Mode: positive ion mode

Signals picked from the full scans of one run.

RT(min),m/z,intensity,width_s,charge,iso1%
6.02,321.625,2.7e4,4,-,-
6.02,459.355,2.6e4,3,-,-
6.02,539.314,2.3e4,3,2,60
6.02,621.283,2.0e4,3,1,28
6.02,520.869,1.9e4,2,-,-
6.02,313.635,1.1e4,3,2,40
6.02,628.293,1.0e4,3,1,28
6.02,330.123,9.5e3,4,-,-
6.02,551.311,8.3e3,3,2,55
6.02,588.315,8.1e3,4,-,-
6.02,544.576,5.8e3,2,-,-
6.02,330.620,5.7e3,4,2,33
6.02,240.099,4.9e3,3,-,-
6.03,327.076,6.1e3,3,-,-
6.03,603.291,4.8e3,2,-,-
6.03,472.343,8.8e3,3,1,27
6.04,436.282,2.0e4,4,-,-
6.07,255.942,1.1e4,8,-,-
6.07,330.337,9.1e3,3,1,23
6.07,272.933,7.1e3,5,-,-
6.07,301.074,4.7e3,47,-,-
6.08,448.339,9.0e3,3,-,-
6.08,215.093,5.4e3,22,-,-
6.10,786.597,5.5e3,51,1,47
6.10,126.994,5.1e3,4,-,-
6.10,81.522,2.4e4,153,-,-
6.10,478.298,1.6e4,4,-,-
6.11,232.930,6.3e3,3,-,-
6.11,468.340,6.3e3,4,-,-
6.11,466.292,5.3e3,3,-,-
6.12,235.169,9.4e3,2,-,-
6.12,376.331,7.2e3,3,1,26
6.12,165.047,4.8e3,15,2,21
6.13,528.303,6.0e3,3,1,26
6.13,508.340,3.4e4,4,1,23
6.13,286.310,1.1e4,3,-,-
6.13,272.936,7.0e3,5,-,-
6.13,466.327,6.8e3,3,-,-
6.13,528.311,6.2e3,3,1,25
6.14,476.273,1.7e4,3,1,28
6.14,492.237,1.1e4,3,-,-
6.14,449.197,1.1e4,3,1,23
6.15,246.623,2.1e4,2,-,-
6.15,570.353,2.1e4,3,1,30
6.15,340.321,1.7e4,3,1,23
6.15,546.353,6.7e3,3,1,26
6.15,530.321,6.3e3,3,-,-
6.15,304.659,5.6e3,2,-,-
6.15,592.339,5.0e3,2,-,-
6.16,494.289,7.5e3,2,2,54
6.16,318.624,7.2e3,4,-,-
6.16,304.653,5.8e3,3,-,-
6.16,457.204,4.8e3,4,-,-
6.17,309.625,3.6e4,4,2,31
6.17,603.297,2.9e4,3,1,23
6.17,518.555,2.9e4,2,1,4
6.17,496.854,2.6e4,2,1,38
6.17,240.099,2.5e4,4,1,8
6.17,478.325,2.2e4,5,1,25
6.17,268.656,2.0e4,4,-,-
6.17,276.650,2.0e4,2,2,26
6.17,336.221,1.9e4,3,1,17
6.17,459.247,1.8e4,3,-,-
6.17,301.636,1.4e4,4,2,41
6.17,564.316,1.2e4,3,1,37
6.17,497.867,1.1e4,2,-,-
6.17,586.306,7.8e3,3,1,29
6.17,507.325,6.6e3,3,2,69
6.17,502.343,5.2e3,3,1,31
6.17,557.798,4.9e3,3,2,55
6.17,280.671,4.8e3,4,-,-
6.17,597.280,2.6e4,3,1,31
6.17,280.170,1.0e4,4,2,48
6.17,295.193,9.1e3,4,-,-
6.17,259.658,8.2e3,3,2,40
6.17,269.163,6.4e3,3,-,-
6.17,665.256,5.1e3,4,1,41
6.18,581.292,2.3e4,3,1,24
6.18,318.116,6.2e3,3,-,-
6.18,269.643,5.8e3,3,-,-
6.18,105.110,5.0e3,5,-,-
6.20,414.335,7.0e3,3,-,-
6.21,332.330,6.1e3,3,1,29
6.21,126.992,4.7e3,7,-,-
6.22,99.513,5.4e3,52,-,-
6.22,232.927,5.6e3,4,-,-
6.22,125.084,5.0e3,16,-,-
6.23,255.945,1.0e4,4,-,-
6.23,399.770,4.9e3,20,2,41
6.23,303.230,6.7e3,5,-,-
6.23,272.933,6.6e3,4,-,-
6.24,124.086,3.6e4,77,-,-
6.24,231.907,5.5e3,11,-,-
6.24,90.507,1.4e4,55,-,-
6.24,504.305,1.1e4,3,-,-
6.25,796.537,1.3e4,3,1,38
6.25,337.273,5.6e3,3,-,-
6.25,184.985,4.7e3,45,-,-
6.25,292.656,1.6e4,3,-,-
6.25,642.357,4.9e3,4,-,-
6.26,757.466,1.1e4,4,-,-
6.26,600.349,9.2e3,2,1,28
6.26,560.223,6.6e3,2,-,-
6.26,329.206,4.7e3,3,-,-
6.27,357.260,3.0e4,3,1,18
6.27,568.335,2.9e4,2,1,27
6.27,255.631,2.7e4,2,2,20
6.27,291.252,2.5e4,2,1,18
6.27,336.309,2.0e4,2,-,-
6.27,538.246,1.7e4,3,1,30
6.27,782.562,9.6e3,3,1,35
6.27,555.235,9.0e3,2,-,-
6.27,288.603,8.0e3,2,-,-
6.27,265.600,7.7e3,2,-,-
6.27,365.137,7.4e3,3,1,26
6.27,151.096,6.9e3,2,-,-
6.27,484.255,5.9e3,2,2,58
6.27,380.334,5.8e3,3,-,-
6.27,467.206,5.5e3,3,-,-
6.27,780.549,4.7e3,3,-,-
6.27,473.267,3.7e4,2,2,46
6.27,247.125,3.1e4,2,-,-
6.27,335.278,2.4e4,3,-,-
6.27,454.788,1.8e4,2,-,-
6.27,490.222,1.7e4,3,1,22
6.27,510.214,7.6e3,2,1,35
6.27,492.738,7.3e3,2,-,-
6.27,474.257,6.4e3,3,-,-
6.28,454.679,3.3e4,2,-,-
6.28,603.297,2.4e4,2,1,24
6.28,366.336,2.4e4,3,1,21
6.28,945.518,1.9e4,2,1,39
6.28,433.232,1.2e4,3,1,20
6.28,907.571,7.7e3,2,1,46
6.28,618.251,5.8e3,4,-,-
6.28,465.279,5.6e3,3,2,67
6.28,619.267,5.0e3,2,-,-
6.28,713.441,3.1e4,3,1,35
6.28,513.262,2.5e4,3,2,43
6.28,505.275,1.0e4,3,2,50
6.28,472.211,1.0e4,3,-,-
6.28,502.345,9.3e3,1,-,-
6.28,739.905,8.3e3,2,2,74
6.29,486.298,2.8e4,3,2,57
6.29,463.764,7.7e3,3,2,45
6.29,474.749,6.7e3,3,-,-
6.29,342.513,5.4e3,2,-,-
6.29,494.519,5.4e3,2,-,-
6.29,506.274,5.4e3,3,-,-
6.29,988.067,5.0e3,2,-,-
6.29,752.941,1.3e4,3,1,44
6.29,971.589,1.2e4,2,1,54
6.29,993.115,1.2e4,3,1,40
6.29,472.767,1.0e4,3,-,-
6.29,792.425,8.0e3,3,2,73
6.29,647.433,7.5e3,5,-,-
6.29,393.239,5.4e3,4,-,-
6.29,143.952,5.4e3,3,-,-
6.30,503.280,1.6e4,3,-,-
6.30,342.336,1.1e4,4,1,24
6.30,289.679,9.0e3,3,-,-
6.30,767.482,8.4e3,4,-,-
6.30,291.618,8.2e3,4,2,31
6.30,159.946,7.4e3,5,-,-
6.30,444.365,7.1e3,3,-,-
6.30,336.220,6.8e3,4,-,-
6.30,990.119,6.8e3,2,-,-
6.30,685.393,6.6e3,3,1,35
6.30,838.170,6.0e3,2,-,-
6.31,259.658,3.3e4,4,2,41
6.31,269.643,2.5e4,3,2,26
6.31,482.738,1.5e4,3,1,17
6.31,522.795,1.4e4,3,1,35
6.31,997.674,9.2e3,3,1,43
6.31,796.971,7.1e3,3,-,-
6.31,992.239,7.0e3,2,-,-
6.31,140.543,7.0e3,5,-,-
6.31,730.405,6.7e3,3,2,63
6.31,478.554,5.3e3,3,-,-
6.31,296.059,5.2e3,5,-,-
6.31,981.619,5.1e3,2,2,106
6.31,500.678,3.1e4,2,-,-
6.31,500.848,2.9e4,3,-,-
6.31,525.300,2.1e4,3,2,38
6.31,177.957,1.9e4,5,-,-
6.31,258.643,1.9e4,4,-,-
6.31,517.312,1.7e4,3,2,34
6.31,499.578,1.6e4,3,-,-
6.31,374.188,1.4e4,5,2,38
6.31,763.258,1.2e4,2,2,79
6.31,771.960,1.2e4,3,2,78
6.31,521.639,1.1e4,3,3,68
6.31,543.273,1.0e4,3,2,50
6.31,268.318,9.5e3,3,-,-
6.31,485.775,9.2e3,3,-,-
6.31,926.515,8.5e3,3,1,48
6.31,641.362,7.9e3,4,1,48
6.31,148.533,7.5e3,4,-,-
6.31,798.481,6.6e3,4,-,-
6.31,296.055,6.0e3,3,-,-
6.31,564.770,5.6e3,4,-,-
6.31,507.552,5.5e3,3,-,-
6.31,314.028,5.2e3,4,-,-
6.31,540.309,5.2e3,5,-,-
6.31,599.690,5.0e3,2,-,-
6.31,757.001,4.8e3,3,-,-
6.32,267.943,3.3e4,4,-,-
6.32,564.313,2.6e4,5,1,40
6.32,289.177,2.1e4,5,-,-
6.32,557.797,1.6e4,4,2,49
6.32,516.047,8.5e3,3,-,-
6.32,557.290,8.0e3,4,-,-
6.32,298.142,5.5e3,4,-,-
6.32,502.284,1.6e4,3,-,-
6.32,351.202,1.5e4,4,3,72
6.32,534.790,1.4e4,4,1,35
6.32,297.148,1.1e4,4,2,40
6.32,603.410,8.1e3,5,-,-
6.32,136.930,5.8e3,5,-,-
6.32,298.149,5.6e3,4,-,-
6.32,783.968,5.2e3,3,-,-
6.33,797.475,1.6e4,4,2,80
6.33,565.782,1.3e4,4,1,18
6.33,598.276,1.3e4,6,1,19
6.33,805.463,1.3e4,4,2,84
6.33,277.665,1.2e4,6,-,-
6.33,768.509,5.2e3,3,2,62
6.33,775.984,2.4e4,3,2,83
6.33,301.636,1.9e4,6,2,41
6.33,518.735,1.9e4,5,-,-
6.33,788.981,9.0e3,4,2,105
6.33,318.120,8.5e3,4,-,-
6.33,435.310,5.8e3,2,2,46
6.33,768.492,5.2e3,2,-,-
6.34,402.357,1.3e4,4,1,23
6.34,602.273,1.0e4,6,-,-
6.34,586.304,8.3e3,6,-,-
6.34,778.983,8.1e3,2,2,92
6.34,332.333,2.4e4,3,1,25
6.34,559.383,1.2e4,5,-,-
6.34,318.617,1.0e4,7,-,-
6.34,520.834,5.4e3,3,-,-
6.34,810.483,5.0e3,2,1,45
6.34,553.789,4.8e3,4,-,-
6.35,332.328,2.5e4,3,1,23
6.35,240.099,1.2e4,3,-,-
6.35,272.666,1.2e4,3,2,42
6.35,595.271,7.3e3,3,1,44
6.35,604.436,6.5e3,6,-,-
6.35,299.166,5.5e3,5,-,-
6.35,665.253,5.2e3,7,1,42
6.35,619.261,5.0e3,4,1,40
6.35,603.295,2.1e4,3,1,23
6.35,606.308,1.7e4,4,1,29
6.35,553.312,5.3e3,4,-,-
6.35,618.244,5.1e3,3,-,-
6.36,365.135,8.5e3,4,1,23
6.36,322.634,8.2e3,3,-,-
6.36,532.618,7.8e3,3,-,-
6.36,306.129,6.3e3,6,-,-
6.36,629.310,4.7e3,1,-,-
6.36,399.250,3.4e4,3,-,-
6.36,471.332,2.8e4,4,-,-
6.36,555.293,8.8e3,5,1,25
6.36,623.298,5.4e3,3,-,-
6.37,427.306,3.7e4,4,-,-
6.37,516.388,2.0e4,3,1,28
6.37,560.414,1.2e4,3,-,-
6.37,488.582,5.6e3,2,-,-
6.37,472.361,3.5e4,4,1,27
6.37,611.251,6.8e3,5,-,-
6.37,509.287,6.3e3,4,1,36
6.37,437.202,5.7e3,3,-,-
6.37,369.354,5.6e3,3,-,-
6.37,315.181,4.8e3,4,-,-
6.38,428.335,3.3e4,4,1,24
6.38,383.279,2.8e4,4,-,-
6.38,271.151,1.0e4,5,-,-
6.38,356.277,6.0e3,3,-,-
6.38,465.261,5.4e3,4,1,25
6.38,384.308,1.4e4,4,1,24
6.38,123.040,1.0e4,7,-,-
6.39,97.992,2.8e4,7,-,-
6.39,255.945,7.5e3,6,-,-
6.39,399.772,5.0e3,5,-,-
6.39,125.086,4.7e3,5,-,-
6.39,84.960,2.3e4,6,-,-
6.39,142.977,2.3e4,6,-,-
6.39,317.207,1.6e4,4,1,18
6.39,110.009,1.2e4,6,1,16
6.39,112.978,9.1e3,7,-,-
6.39,272.936,5.1e3,5,-,-
6.39,198.941,5.1e3,5,-,-
6.40,547.234,1.0e4,4,1,23
6.40,167.013,9.1e3,6,-,-
6.40,626.387,5.8e3,2,-,-
6.40,239.969,5.7e3,4,-,-
6.40,214.918,2.7e4,6,-,-
6.40,473.265,1.7e4,4,1,21
6.40,143.996,1.2e4,6,-,-
6.40,239.966,6.3e3,5,1,22
6.40,225.911,5.3e3,6,-,-
6.40,232.927,4.9e3,2,-,-
6.41,337.273,1.6e4,4,1,23
6.41,284.330,1.2e4,3,1,23
6.42,81.521,2.0e4,8,-,-
6.42,507.298,7.0e3,3,2,47
6.42,128.019,6.4e3,6,-,-
6.43,581.254,6.8e3,2,-,-
6.43,459.245,2.5e4,4,-,-
6.43,536.229,1.2e4,3,1,31
6.43,278.604,1.1e4,2,-,-
6.43,301.608,9.2e3,3,2,35
6.43,419.252,5.8e3,5,-,-
6.44,480.818,3.6e4,2,1,48
6.44,251.642,2.3e4,2,2,40
6.44,629.315,2.3e4,3,1,25
6.44,457.203,2.0e4,2,-,-
6.44,372.346,6.8e3,3,-,-
6.44,502.517,5.3e3,2,-,-
6.44,308.294,1.9e4,3,-,-
6.44,498.229,1.9e4,4,-,-
6.44,544.762,1.1e4,5,-,-
6.44,959.600,1.1e4,3,-,-
6.44,252.643,5.2e3,4,-,-
6.45,539.276,1.3e4,2,2,53
6.45,422.301,9.9e3,4,1,24
6.45,758.566,9.0e3,21,1,47
6.45,779.431,5.2e3,3,2,64
6.45,508.748,5.1e3,2,-,-
6.45,314.642,9.3e3,8,2,42
6.45,497.752,6.8e3,3,-,-
6.45,778.939,5.8e3,4,1,57
6.45,331.619,4.7e3,9,-,-
6.46,322.631,1.9e4,8,1,14
6.46,239.633,1.7e4,3,-,-
6.46,512.318,1.6e4,3,2,69
6.46,917.598,1.1e4,2,1,48
6.46,552.317,1.0e4,4,-,-
6.46,435.218,9.6e3,4,-,-
6.46,939.565,6.2e3,3,1,64
6.46,489.769,4.8e3,4,-,-
6.46,441.309,3.5e4,3,1,17
6.46,623.296,1.6e4,7,-,-
6.46,917.589,1.1e4,3,1,49
6.46,757.920,1.1e4,4,2,81
6.46,470.289,9.6e3,3,2,62
6.46,373.870,9.5e3,3,3,56
6.46,562.312,7.9e3,4,-,-
6.46,715.899,5.6e3,3,1,40
6.46,501.300,4.9e3,3,-,-
6.46,143.953,4.7e3,3,-,-
6.47,524.161,3.4e4,2,-,-
6.47,184.072,2.4e4,4,-,-
6.47,289.654,2.3e4,5,2,33
6.47,322.634,1.9e4,3,-,-
6.47,533.840,1.6e4,3,-,-
6.47,526.892,1.5e4,3,-,-
6.47,533.341,1.4e4,2,1,36
6.47,273.667,1.3e4,5,2,24
6.47,981.605,8.9e3,3,1,61
6.47,280.959,8.8e3,3,-,-
6.47,550.319,8.7e3,3,2,45
6.47,290.639,7.7e3,5,-,-
6.47,802.998,7.6e3,3,-,-
6.47,282.167,5.9e3,4,-,-
6.47,521.817,5.0e3,3,-,-
6.47,715.889,4.7e3,2,-,-
6.47,439.797,3.7e4,3,-,-
6.47,491.310,3.5e4,3,2,62
6.47,420.286,3.0e4,4,1,22
6.47,417.236,2.5e4,4,1,22
6.47,802.003,1.7e4,3,2,97
6.47,364.262,1.6e4,4,1,20
6.47,267.286,1.5e4,3,-,-
6.47,282.652,1.1e4,5,2,31
6.47,230.638,1.1e4,4,2,44
6.47,770.959,1.1e4,3,1,47
6.47,590.326,1.0e4,4,1,40
6.47,759.971,9.7e3,3,1,38
6.47,240.099,9.1e3,6,-,-
6.47,271.650,8.8e3,5,-,-
6.47,476.746,8.4e3,4,-,-
6.47,395.254,7.8e3,3,-,-
6.47,499.529,6.8e3,3,-,-
6.47,998.086,6.4e3,3,-,-
6.47,288.642,5.9e3,3,-,-
6.47,552.826,5.5e3,4,-,-
6.47,415.194,4.7e3,3,-,-
6.48,913.531,3.4e4,3,1,43
6.48,284.295,3.1e4,4,1,24
6.48,456.218,2.9e4,4,-,-
6.48,717.944,2.6e4,3,2,75
6.48,561.313,2.1e4,5,-,-
6.48,875.580,1.6e4,3,1,45
6.48,508.287,1.4e4,4,2,51
6.48,736.912,1.4e4,3,2,78
6.48,518.773,1.2e4,4,-,-
6.48,528.363,1.2e4,6,-,-
6.48,510.285,1.2e4,3,2,56
